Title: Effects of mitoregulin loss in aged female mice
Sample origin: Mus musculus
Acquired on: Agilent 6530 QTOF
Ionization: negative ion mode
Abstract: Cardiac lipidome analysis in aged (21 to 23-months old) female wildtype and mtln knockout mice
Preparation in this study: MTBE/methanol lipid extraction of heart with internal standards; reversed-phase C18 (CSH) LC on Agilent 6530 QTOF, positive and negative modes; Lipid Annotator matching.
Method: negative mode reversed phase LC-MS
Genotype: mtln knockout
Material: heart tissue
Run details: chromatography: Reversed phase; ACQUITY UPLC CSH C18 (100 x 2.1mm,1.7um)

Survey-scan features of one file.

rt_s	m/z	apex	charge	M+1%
529	718.5	3.6e3	-	-
529	729.6	6.1e2	-	-
530	610.5	2.7e4	1	36
530	627.5	2.4e3	1	57
530	600.5	2.3e3	1	50
530	602.5	8.8e2	1	34
530	678.5	7.3e2	1	49
530	692.4	1.1e4	1	34
533	800.6	8.5e2	1	56
535	744.6	2.1e4	1	40
538	718.5	7.3e3	1	35
538	653.5	1.8e3	1	46
538	875.7	1.1e3	-	-
538	764.5	8.4e2	1	49
538	636.6	1.1e4	1	39
538	794.6	1.4e3	-	-
540	817.6	2.8e4	1	42
540	876.7	7.3e2	-	-
540	770.6	1.7e3	1	41
540	885.6	6.3e2	1	57
541	825.6	6.9e2	-	-
545	846.6	2.3e3	1	53
546	688.6	8.1e2	1	51
547	828.6	2.9e3	1	53
547	696.5	5.7e2	-	-
547	802.6	6.5e4	1	45
547	843.7	6.5e3	1	52
547	870.6	7.7e2	-	-
548	612.6	5.9e4	1	31
548	602.5	1.8e3	1	34
549	609.6	3.7e5	1	37
549	691.5	5.7e4	1	33
549	626.5	7.7e3	1	40
549	694.5	7.2e3	1	37
549	599.5	4.9e3	1	38
549	778.6	4.2e3	1	46
549	126.9	3.0e3	-	-
549	629.5	1.5e3	1	41
549	604.5	5.6e2	-	-
550	601.5	1.8e3	-	-
550	677.5	1.4e3	1	43
557	624.6	3.4e3	1	41
557	702.5	1.8e3	1	39
557	706.5	3.3e3	1	36
557	641.5	6.4e2	1	60
558	738.5	1.4e3	1	37
560	656.6	1.1e3	1	47
562	728.6	3.4e3	1	51
562	925.7	7.2e2	1	57
564	857.7	7.8e4	1	45
564	778.6	1.8e4	1	44
564	732.5	1.1e3	1	43
565	805.6	2.5e3	-	-
565	650.6	5.5e3	1	40
565	1644.3	7.4e2	1	88
566	831.7	1.4e5	1	45
566	1618.3	7.5e2	1	104
567	899.6	1.3e3	1	53
567	730.6	6.5e2	-	-
568	860.6	3.1e3	1	46
572	781.6	9.1e2	1	27
573	754.6	3.7e3	1	43
573	585.3	2.6e3	1	48
575	626.6	1.7e3	1	43
576	708.5	1.6e3	1	40
576	689.5	7.4e2	1	50
579	738.5	2.4e3	1	44
579	646.6	5.7e2	-	-
582	756.6	7.9e2	1	45
583	854.7	1.1e3	1	68
584	638.6	3.4e4	1	35
584	655.6	3.6e3	1	63
584	628.5	3.0e3	1	42
584	706.6	9.8e2	-	-
584	720.5	2.7e4	1	36
584	630.5	1.2e3	1	36
585	828.7	2.4e3	1	55
585	910.6	7.7e2	1	46
586	126.9	3.1e3	-	-
587	772.5	7.2e3	1	41
587	680.6	9.9e2	-	-
588	707.6	1.2e3	-	-
589	527.4	5.7e4	1	31
589	690.6	1.4e4	1	42
589	871.7	7.1e2	1	60
590	681.6	2.2e3	1	53
592	845.7	4.1e4	1	46
592	664.6	3.5e4	1	38
592	746.5	8.6e3	1	43
593	913.7	8.5e2	-	-
593	732.6	6.2e2	1	53
594	861.4	5.8e2	1	74
600	657.6	2.5e3	1	45
601	640.6	5.8e4	1	35
601	722.5	2.0e4	1	38
601	630.6	3.1e3	1	39
601	632.6	1.1e3	1	39
601	708.6	6.5e2	1	54
601	705.6	6.1e2	-	-
601	637.6	6.5e4	1	37
601	654.6	3.0e3	1	45
601	627.6	2.2e3	1	43
601	629.6	9.5e2	-	-
602	719.5	2.9e4	1	37
606	710.6	8.0e2	1	56
606	793.5	6.1e2	-	-
608	730.6	7.0e2	-	-
609	734.5	1.1e4	1	40
609	652.6	9.7e3	1	42
609	669.6	1.3e3	-	-
609	756.6	6.0e2	1	46
610	766.5	2.3e3	1	48
610	684.6	1.3e3	1	45
610	842.7	1.1e3	1	53
615	704.6	7.4e2	1	59
615	670.6	7.2e2	1	42
616	859.7	5.3e4	1	45
616	678.6	2.3e4	1	38
616	695.6	2.0e3	1	47
616	668.6	1.7e3	-	-
616	927.7	1.1e3	1	54
617	746.6	5.9e2	1	67
622	691.5	6.0e2	1	52
623	850.6	1.2e4	-	-
623	760.5	9.6e3	1	41
623	722.5	1.1e3	1	45
623	750.6	1.1e3	-	-
623	874.6	9.9e2	-	-
623	845.7	8.6e2	-	-
623	833.6	7.1e2	-	-
623	881.6	7.1e2	-	-
623	888.7	6.5e2	-	-
623	720.5	6.2e2	-	-
624	762.5	3.9e3	1	38
624	746.5	2.5e3	1	59
624	772.5	1.2e3	1	60
624	793.5	5.7e2	-	-
624	905.5	6.1e2	1	77
625	443.2	3.5e3	1	38
625	736.5	1.5e3	1	36
625	347.2	8.1e2	-	-
625	301.2	6.5e2	-	-
626	126.9	1.1e4	-	-
626	457.3	5.8e3	1	31
626	377.3	1.7e3	1	32
626	654.6	1.0e3	1	49
626	124.0	7.6e2	-	-
628	726.6	7.2e2	1	54
628	833.4	2.2e3	1	64
629	698.6	1.3e3	1	45
629	806.6	8.7e2	1	43
629	771.6	5.8e2	-	-
630	774.5	1.0e5	1	39
630	709.6	1.2e4	1	44
630	682.6	9.2e3	-	-
630	780.5	2.1e3	1	45
631	766.5	1.9e3	1	50
631	760.6	9.7e2	1	57
631	874.6	8.9e2	1	64
631	683.6	1.1e4	1	58
631	830.6	1.3e3	-	-
631	778.6	1.1e3	1	53
631	1007.7	8.4e2	1	70
632	692.6	4.6e4	1	41
632	878.6	1.2e4	1	47
632	850.6	1.1e4	1	51
632	790.5	9.8e3	1	45
632	656.6	6.1e3	1	42
632	854.6	3.0e3	1	48
632	658.6	2.5e3	1	35
632	861.7	2.5e3	1	45
632	804.6	2.4e3	1	47
632	788.5	1.7e3	1	48
632	914.7	1.7e3	1	58
632	826.6	1.6e3	1	52
632	802.6	1.5e3	1	52
632	832.6	1.4e3	-	-
632	834.6	8.4e2	-	-
632	876.6	8.4e2	1	52
633	856.7	4.9e3	1	61
633	800.6	5.9e2	1	65
633	938.6	5.5e2	1	58
633	748.5	1.0e5	1	36
633	666.6	9.6e4	1	37
634	734.6	1.6e3	1	47
641	873.7	1.5e3	1	59
648	777.5	1.2e3	-	-
649	685.6	7.8e2	1	43
650	668.6	4.0e3	1	44
651	750.5	9.9e3	1	40
651	747.5	2.4e3	-	-
651	665.6	1.0e3	-	-
654	794.6	2.5e3	-	-
654	788.5	1.9e3	1	49
655	712.6	1.0e3	1	47
655	706.6	8.7e2	1	52
658	806.6	8.0e2	1	49
658	762.5	4.2e4	1	37
658	680.6	2.8e4	1	41
658	697.6	2.3e3	1	50
